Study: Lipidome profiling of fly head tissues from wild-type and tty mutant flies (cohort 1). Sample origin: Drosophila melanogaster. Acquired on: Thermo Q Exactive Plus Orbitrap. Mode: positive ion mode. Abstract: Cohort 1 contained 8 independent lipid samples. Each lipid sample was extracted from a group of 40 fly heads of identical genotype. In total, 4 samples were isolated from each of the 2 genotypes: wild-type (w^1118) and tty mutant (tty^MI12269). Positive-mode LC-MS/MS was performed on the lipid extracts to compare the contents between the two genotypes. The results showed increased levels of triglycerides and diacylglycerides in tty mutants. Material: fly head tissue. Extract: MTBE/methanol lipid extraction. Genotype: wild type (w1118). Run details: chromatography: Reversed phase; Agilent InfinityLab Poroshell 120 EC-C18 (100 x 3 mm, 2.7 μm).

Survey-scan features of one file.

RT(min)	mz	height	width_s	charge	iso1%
12.47	464.373	8.8e5	21	-	-
12.48	878.575	2.5e7	13	1	51
12.48	842.554	1.2e6	14	1	54
12.48	884.533	9.5e5	14	-	-
12.48	642.893	7.6e5	8	2	64
12.48	764.543	7.9e6	11	1	43
12.48	748.521	8.1e5	10	1	25
12.50	601.519	1.3e7	14	1	47
12.50	861.549	1.1e7	13	1	47
12.50	880.581	3.7e6	13	1	23
12.50	883.530	1.8e6	14	-	-
12.51	747.517	2.0e6	10	-	-
12.51	830.554	1.4e6	14	1	48
12.52	688.536	1.7e6	11	1	43
12.52	660.460	6.4e5	13	1	46
12.53	759.588	9.7e5	10	1	44
12.57	780.539	6.7e5	13	1	42
12.58	728.522	1.1e7	10	1	46
12.58	678.506	1.0e7	10	1	42
12.58	778.538	3.2e6	10	-	-
12.58	353.341	1.9e6	11	1	26
12.58	522.597	9.8e5	10	1	39
12.58	551.503	9.4e5	15	1	41
12.58	498.415	9.3e5	12	1	35
12.58	773.533	8.2e5	9	-	-
12.58	570.547	7.8e5	11	-	-
12.59	786.527	3.9e7	16	-	-
12.59	790.559	4.0e6	11	1	47
12.60	788.507	7.4e5	18	1	55
12.60	866.575	6.4e5	15	1	52
12.60	828.560	6.3e5	12	1	53
12.60	779.542	1.4e6	10	-	-
12.61	787.531	1.9e7	16	-	-
12.61	633.496	1.2e7	11	1	39
12.61	716.522	2.1e6	11	1	36
12.61	789.537	9.6e5	15	-	-
12.61	809.513	7.5e5	17	-	-
12.63	457.389	1.4e6	10	1	33
12.63	433.331	6.3e5	17	-	-
12.64	474.415	1.5e7	10	1	30
12.64	439.378	4.1e6	10	1	32
12.64	774.527	1.0e6	14	-	-
12.65	502.446	1.7e6	9	-	-
12.65	479.371	8.5e5	11	1	34
12.67	672.541	7.7e5	11	-	-
12.67	854.575	3.4e6	11	1	50
12.67	837.548	2.0e6	10	1	56
12.67	808.509	1.6e6	17	-	-
12.67	818.554	1.4e6	11	1	47
12.67	637.463	7.7e5	11	-	-
12.67	398.342	6.4e5	10	-	-
12.68	806.554	1.6e6	16	1	54
12.69	737.494	4.9e6	10	1	24
12.71	726.504	9.1e5	9	1	46
12.72	704.522	4.6e7	11	1	45
12.72	754.538	1.7e7	11	1	47
12.72	736.491	1.0e7	10	-	-
12.72	373.367	3.5e6	9	1	22
12.72	686.475	3.1e6	10	1	43
12.72	390.394	2.8e6	9	1	27
12.72	636.460	2.0e6	11	-	-
12.73	578.522	1.6e6	15	1	22
12.75	340.357	4.4e6	9	1	25
12.76	577.519	4.4e6	13	-	-
12.78	762.528	8.9e6	12	1	49
12.78	766.559	2.8e6	10	1	48
12.78	692.523	1.8e6	15	1	41
12.78	749.532	7.2e5	9	1	40
12.79	832.569	7.9e5	15	1	58
12.80	742.538	1.7e6	13	1	47
12.80	636.516	6.9e5	11	1	20
12.81	367.376	8.6e5	10	1	15
12.82	662.475	1.8e7	11	1	41
12.83	712.491	8.9e6	11	1	43
12.83	635.513	1.7e6	10	-	-
12.83	844.569	8.4e5	11	1	52
12.84	366.373	3.0e6	11	-	-
12.84	554.441	1.7e6	10	-	-
12.85	880.591	6.5e6	11	1	49
12.85	603.535	5.0e6	11	1	46
12.85	863.564	3.2e6	11	1	51
12.85	764.507	9.8e5	15	1	47
12.85	702.552	9.1e5	10	-	-
12.86	730.538	1.3e8	12	1	45
12.86	555.445	6.2e5	9	-	-
12.87	752.520	2.5e6	11	1	46
12.87	569.461	9.0e5	8	1	25
12.88	802.535	7.4e5	8	-	-
12.88	483.404	6.8e5	10	1	42
12.89	500.431	1.6e7	12	1	34
12.89	696.541	8.6e5	10	-	-
12.92	788.543	4.0e7	14	1	47
12.92	780.554	3.9e7	10	1	50
12.92	568.457	2.3e6	10	-	-
12.92	465.394	1.7e6	11	1	30
12.92	810.525	1.4e6	12	1	41
12.92	488.431	1.3e6	9	-	-
12.92	647.512	1.2e6	11	1	47
12.92	792.575	7.2e5	14	1	62
12.92	790.523	6.1e5	15	-	-
12.95	718.538	7.7e6	15	1	46
12.95	677.523	6.0e6	11	1	39
12.95	768.553	6.7e5	10	-	-
12.97	688.491	5.1e7	12	1	41
12.97	700.491	9.4e5	12	1	40
12.98	738.507	6.6e7	11	1	48
12.98	659.512	1.4e7	11	1	38
12.98	550.628	4.9e6	11	1	46
12.98	741.516	1.4e6	10	-	-
12.98	760.488	1.3e6	10	1	51
12.99	710.473	9.1e5	11	1	40
13.01	740.513	8.1e6	10	-	-
13.01	447.347	3.5e6	11	-	-
13.01	779.539	1.2e6	10	-	-
13.01	691.500	8.5e5	12	1	16
13.03	425.362	6.7e5	16	1	29
13.04	759.562	4.0e6	12	-	-
13.04	778.535	2.4e6	11	-	-
13.05	448.350	9.6e5	12	1	25
13.07	756.553	1.7e8	12	1	48
13.07	716.567	1.9e7	9	1	47
13.07	698.556	4.3e6	8	1	42
13.07	676.491	3.5e6	9	1	41
13.07	760.565	6.7e5	11	-	-
13.07	536.504	6.7e5	8	1	35
13.07	726.507	6.4e5	9	1	44
13.07	680.545	6.3e5	10	-	-
13.07	554.514	6.1e5	6	1	42
13.08	706.538	2.1e7	9	1	39
13.08	745.557	5.8e6	12	1	26
13.08	526.447	5.0e6	11	1	34
13.08	679.540	6.4e5	9	-	-
13.11	744.553	1.3e7	12	-	-
13.12	736.489	1.9e6	11	-	-
13.12	514.447	1.5e6	13	-	-
13.14	683.509	6.8e5	8	1	56
13.15	785.578	4.5e6	11	-	-
13.16	738.647	3.0e6	11	1	45
13.16	515.450	6.7e5	12	-	-
13.18	782.569	1.8e8	11	1	49
13.18	714.507	1.1e8	13	1	45
13.18	661.528	5.1e7	9	1	41
13.18	804.551	2.0e6	8	1	62
13.18	754.536	1.5e6	9	1	51
13.18	504.453	8.6e5	9	1	11
13.18	786.581	7.1e5	9	-	-
13.18	520.509	6.7e5	9	1	48
13.18	485.420	1.2e6	10	-	-
13.18	379.336	9.4e5	11	1	39
13.18	737.492	8.7e5	11	-	-
13.18	573.488	8.0e5	14	1	51
13.20	700.573	3.9e6	9	1	46
13.20	664.491	3.4e6	10	1	41
13.21	732.554	1.5e8	10	-	-
13.21	734.560	1.7e7	9	-	-
13.21	502.447	1.5e7	9	1	31
13.23	790.559	3.4e6	12	1	55
13.24	733.557	6.7e7	10	-	-
13.24	770.569	5.5e6	11	1	54
13.24	702.507	5.3e6	10	1	45
13.24	718.583	4.0e6	9	1	41
13.24	467.409	3.0e6	10	1	32
13.24	735.563	3.0e6	9	-	-
13.24	762.503	1.8e6	9	-	-
13.25	599.504	8.6e5	11	1	43
13.28	740.522	1.7e8	11	1	47
13.28	763.507	1.0e6	10	1	20
13.31	692.513	1.0e7	10	-	-
13.31	720.554	3.7e6	15	1	50
13.33	693.516	1.8e6	10	1	17
13.33	549.488	1.3e6	9	-	-
13.34	690.507	1.0e8	10	1	42
13.34	728.522	3.6e6	13	-	-
13.34	663.545	3.4e6	10	1	51
13.34	678.507	1.4e6	12	-	-
13.34	712.489	1.2e6	10	1	38
13.35	538.162	1.0e6	11	-	-
13.36	702.589	7.5e5	9	1	51
13.37	758.569	3.3e8	12	1	48
13.37	816.575	6.4e5	10	1	69
13.39	528.462	7.4e6	14	1	39
13.39	536.165	4.4e6	9	1	38
13.39	729.526	1.9e6	13	-	-
13.42	746.569	1.1e7	15	1	45
13.42	753.613	9.7e6	12	-	-
13.42	675.544	2.0e6	11	1	39
13.42	705.553	1.1e6	11	-	-
13.42	752.608	7.8e5	11	-	-
13.43	755.619	1.1e6	12	1	24
13.44	493.425	7.5e5	13	-	-
13.45	754.617	4.3e6	12	-	-
13.45	516.462	1.8e6	10	1	33
13.46	575.504	2.0e6	10	-	-
13.46	806.567	9.8e5	11	-	-
13.48	687.544	8.9e6	10	1	44
13.48	803.626	6.6e5	10	1	49
13.49	716.523	2.7e8	11	1	44
13.49	784.585	1.7e8	12	1	49
13.49	700.528	2.6e6	11	1	49
13.49	817.643	1.0e6	11	1	57
